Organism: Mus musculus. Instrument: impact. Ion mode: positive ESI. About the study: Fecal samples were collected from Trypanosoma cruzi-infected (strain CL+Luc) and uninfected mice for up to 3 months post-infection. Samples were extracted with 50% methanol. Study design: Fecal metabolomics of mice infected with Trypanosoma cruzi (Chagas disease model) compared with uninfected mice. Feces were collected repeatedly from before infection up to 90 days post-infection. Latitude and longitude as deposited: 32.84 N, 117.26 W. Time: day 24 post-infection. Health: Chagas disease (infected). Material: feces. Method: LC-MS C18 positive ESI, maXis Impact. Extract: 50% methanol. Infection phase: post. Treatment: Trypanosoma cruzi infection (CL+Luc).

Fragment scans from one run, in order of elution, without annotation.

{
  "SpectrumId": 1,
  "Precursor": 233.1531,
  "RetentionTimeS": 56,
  "peaks": {"74.064": 67.2,"84.086": 40.7,"86.101": 100.0,"132.105": 31.9,"151.090": 15.3,"176.941": 16.5,"187.148": 28.1,"198.934": 18.2,"203.941": 18.3,"216.943": 26.2}
}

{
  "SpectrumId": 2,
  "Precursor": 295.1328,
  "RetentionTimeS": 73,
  "peaks": {"103.059": 16.9,"110.076": 9.1,"120.085": 100.0,"129.105": 10.0,"130.065": 9.7,"130.089": 15.1,"136.083": 9.4,"147.120": 9.7,"234.115": 13.2,"293.151": 9.1}
}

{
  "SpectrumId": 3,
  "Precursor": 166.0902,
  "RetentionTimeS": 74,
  "peaks": {"84.964": 33.1,"91.059": 6.3,"93.074": 6.3,"95.054": 5.0,"102.973": 7.6,"103.058": 76.3,"105.048": 9.4,"120.085": 100.0,"121.088": 6.8,"142.988": 8.7}
}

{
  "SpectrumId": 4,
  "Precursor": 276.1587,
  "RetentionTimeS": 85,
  "peaks": {"86.101": 8.3,"132.107": 6.4,"136.080": 11.2,"198.934": 8.5,"216.945": 16.6,"234.955": 100.0,"235.955": 10.9,"236.953": 6.1,"252.966": 36.0,"258.170": 6.9}
}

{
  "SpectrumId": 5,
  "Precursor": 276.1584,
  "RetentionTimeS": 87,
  "peaks": {"132.105": 5.6,"136.079": 11.0,"198.935": 10.6,"213.926": 3.1,"216.945": 14.5,"234.955": 100.0,"235.954": 7.7,"236.955": 5.8,"252.964": 27.0,"258.175": 3.7}
}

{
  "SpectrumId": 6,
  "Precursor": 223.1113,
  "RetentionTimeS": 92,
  "peaks": {"84.086": 9.9,"84.964": 8.4,"103.059": 13.0,"107.054": 8.8,"113.968": 7.5,"120.084": 100.0,"149.065": 9.9,"174.988": 11.7,"184.969": 10.6,"207.153": 8.8}
}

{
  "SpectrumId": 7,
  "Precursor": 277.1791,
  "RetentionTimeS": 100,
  "peaks": {"100.080": 34.4,"116.074": 14.9,"118.090": 23.0,"136.079": 44.7,"198.934": 9.9,"216.944": 14.1,"234.955": 100.0,"235.956": 11.6,"236.954": 9.3,"252.967": 26.6}
}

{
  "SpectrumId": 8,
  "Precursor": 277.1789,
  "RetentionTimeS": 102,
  "peaks": {"91.057": 10.6,"100.081": 40.9,"116.075": 19.0,"118.090": 31.4,"119.054": 14.1,"136.080": 57.5,"234.955": 100.0,"235.955": 14.6,"236.954": 11.0,"252.965": 33.3}
}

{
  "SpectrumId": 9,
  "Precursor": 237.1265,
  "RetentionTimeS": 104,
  "peaks": {"120.084": 40.5,"166.091": 7.5,"169.934": 13.5,"183.915": 8.7,"185.932": 7.1,"198.933": 12.0,"201.925": 9.9,"203.942": 13.6,"216.941": 10.3,"234.954": 100.0}
}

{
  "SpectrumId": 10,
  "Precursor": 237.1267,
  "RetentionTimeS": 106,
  "peaks": {"103.058": 7.3,"120.084": 46.4,"132.087": 5.5,"166.090": 6.4,"168.929": 5.3,"169.937": 13.7,"198.932": 8.5,"203.940": 10.2,"216.944": 23.5,"234.955": 100.0}
}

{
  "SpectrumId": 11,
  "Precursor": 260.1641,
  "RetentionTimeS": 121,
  "peaks": {"84.049": 17.9,"84.086": 17.2,"86.102": 36.9,"132.107": 29.4,"143.123": 27.8,"212.924": 15.4,"216.944": 15.5,"234.955": 100.0,"252.962": 33.8,"254.960": 14.2}
}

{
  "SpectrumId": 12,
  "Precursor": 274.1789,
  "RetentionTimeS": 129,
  "peaks": {"110.076": 5.6,"116.074": 2.4,"121.069": 3.0,"129.105": 3.6,"132.105": 3.1,"198.932": 10.0,"216.944": 18.5,"234.954": 100.0,"235.955": 4.7,"252.966": 33.6}
}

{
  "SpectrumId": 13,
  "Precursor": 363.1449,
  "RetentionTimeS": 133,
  "peaks": {"86.040": 15.8,"113.075": 8.1,"122.072": 7.5,"231.082": 8.1,"232.111": 7.6,"260.105": 38.9,"261.109": 7.8,"278.117": 50.5,"304.097": 100.0,"305.102": 19.6}
}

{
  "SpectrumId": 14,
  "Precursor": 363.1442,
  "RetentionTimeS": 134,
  "peaks": {"86.039": 13.8,"86.100": 5.6,"113.076": 5.6,"150.059": 5.8,"232.112": 6.8,"260.107": 27.8,"276.104": 6.8,"278.117": 40.4,"304.096": 100.0,"305.100": 13.9}
}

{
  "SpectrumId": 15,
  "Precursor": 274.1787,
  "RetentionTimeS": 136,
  "peaks": {"84.085": 7.4,"115.090": 3.0,"130.090": 3.6,"132.108": 3.6,"198.934": 7.2,"203.142": 3.0,"216.945": 13.3,"234.956": 100.0,"235.952": 5.1,"252.966": 31.3}
}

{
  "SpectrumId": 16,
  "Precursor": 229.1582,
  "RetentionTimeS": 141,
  "peaks": {"69.075": 4.8,"70.070": 28.0,"71.074": 3.3,"72.086": 10.8,"86.101": 59.7,"110.076": 4.2,"116.075": 100.0,"117.079": 5.8,"174.989": 3.6,"200.951": 4.2}
}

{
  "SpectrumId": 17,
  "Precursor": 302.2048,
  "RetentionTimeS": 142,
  "peaks": {"84.085": 15.6,"86.101": 28.2,"100.080": 100.0,"102.096": 18.6,"132.105": 16.2,"145.102": 17.6,"146.085": 16.8,"248.944": 11.4,"263.909": 15.6,"266.956": 12.0}
}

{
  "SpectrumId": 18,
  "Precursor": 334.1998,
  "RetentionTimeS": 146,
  "peaks": {"84.049": 16.4,"86.100": 23.1,"102.059": 37.7,"130.090": 100.0,"132.106": 23.3,"155.086": 19.5,"157.101": 23.5,"173.096": 30.4,"175.111": 36.2,"197.134": 16.2}
}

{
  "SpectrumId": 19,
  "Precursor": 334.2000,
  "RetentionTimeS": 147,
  "peaks": {"84.048": 11.0,"86.102": 17.7,"102.059": 16.7,"112.080": 20.2,"130.090": 100.0,"132.105": 15.5,"157.100": 11.7,"173.096": 26.1,"175.112": 27.0,"233.151": 13.6}
}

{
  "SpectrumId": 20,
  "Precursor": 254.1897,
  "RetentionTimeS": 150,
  "peaks": {"84.086": 20.9,"164.099": 9.7,"177.144": 10.6,"189.142": 9.8,"198.936": 11.2,"216.945": 14.8,"219.153": 19.1,"234.955": 100.0,"235.956": 13.5,"236.957": 9.9}
}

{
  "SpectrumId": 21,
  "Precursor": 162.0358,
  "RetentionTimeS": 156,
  "peaks": {"89.043": 33.9,"106.070": 7.8,"107.053": 11.7,"116.054": 100.0,"133.057": 11.3,"134.064": 37.4,"143.039": 6.4,"144.049": 51.5,"145.053": 6.6,"146.062": 6.1}
}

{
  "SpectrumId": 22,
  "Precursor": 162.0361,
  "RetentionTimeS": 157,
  "peaks": {"89.043": 38.3,"107.054": 10.7,"116.054": 100.0,"117.060": 10.0,"128.028": 6.8,"133.057": 9.8,"134.064": 33.0,"144.049": 62.9,"145.056": 8.8,"146.064": 7.3}
}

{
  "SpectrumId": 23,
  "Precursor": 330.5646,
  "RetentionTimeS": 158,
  "peaks": {"162.059": 100.0,"163.062": 10.0,"208.064": 16.7,"220.032": 10.4,"238.043": 14.4,"254.037": 10.3,"256.053": 15.6,"264.022": 16.0,"282.032": 42.2,"300.042": 11.8}
}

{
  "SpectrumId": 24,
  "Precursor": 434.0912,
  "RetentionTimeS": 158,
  "peaks": {"162.059": 95.0,"163.063": 10.6,"208.064": 57.3,"209.068": 6.3,"230.047": 100.0,"246.011": 7.0,"264.022": 21.0,"282.032": 61.4,"283.036": 8.1,"300.043": 13.6}
}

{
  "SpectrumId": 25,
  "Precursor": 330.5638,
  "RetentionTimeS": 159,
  "peaks": {"162.059": 100.0,"163.063": 9.9,"208.064": 17.2,"220.032": 9.6,"238.042": 13.9,"254.037": 8.9,"256.052": 14.0,"264.021": 15.8,"282.032": 42.9,"300.042": 10.7}
}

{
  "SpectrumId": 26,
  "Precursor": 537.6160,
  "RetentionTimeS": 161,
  "peaks": {"162.059": 78.1,"208.064": 100.0,"209.067": 12.8,"264.021": 17.7,"282.032": 49.9,"300.042": 9.6,"453.062": 55.4,"454.066": 13.3,"471.073": 32.3,"472.077": 8.6}
}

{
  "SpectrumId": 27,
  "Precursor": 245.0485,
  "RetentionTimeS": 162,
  "peaks": {"116.054": 7.0,"134.064": 10.5,"144.049": 12.2,"162.059": 100.0,"202.021": 7.2,"210.047": 15.9,"220.032": 14.2,"228.057": 12.2,"236.026": 10.0,"238.042": 23.0}
}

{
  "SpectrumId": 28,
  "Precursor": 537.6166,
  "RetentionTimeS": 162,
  "peaks": {"162.059": 83.2,"190.054": 11.9,"208.064": 100.0,"209.068": 10.9,"264.022": 15.2,"282.032": 53.5,"300.042": 10.8,"453.063": 58.3,"454.066": 15.9,"471.075": 30.7}
}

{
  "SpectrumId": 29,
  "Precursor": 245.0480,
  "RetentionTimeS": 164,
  "peaks": {"86.101": 22.0,"144.048": 12.6,"162.059": 100.0,"202.021": 9.0,"210.048": 13.8,"218.017": 9.2,"220.031": 17.8,"228.058": 14.3,"236.026": 8.9,"238.042": 31.0}
}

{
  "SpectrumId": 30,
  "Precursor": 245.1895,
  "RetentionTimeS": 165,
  "peaks": {"86.101": 32.9,"144.049": 11.5,"162.059": 100.0,"192.037": 7.8,"202.022": 6.5,"210.048": 14.7,"220.031": 12.0,"228.057": 9.7,"236.027": 8.0,"238.042": 20.0}
}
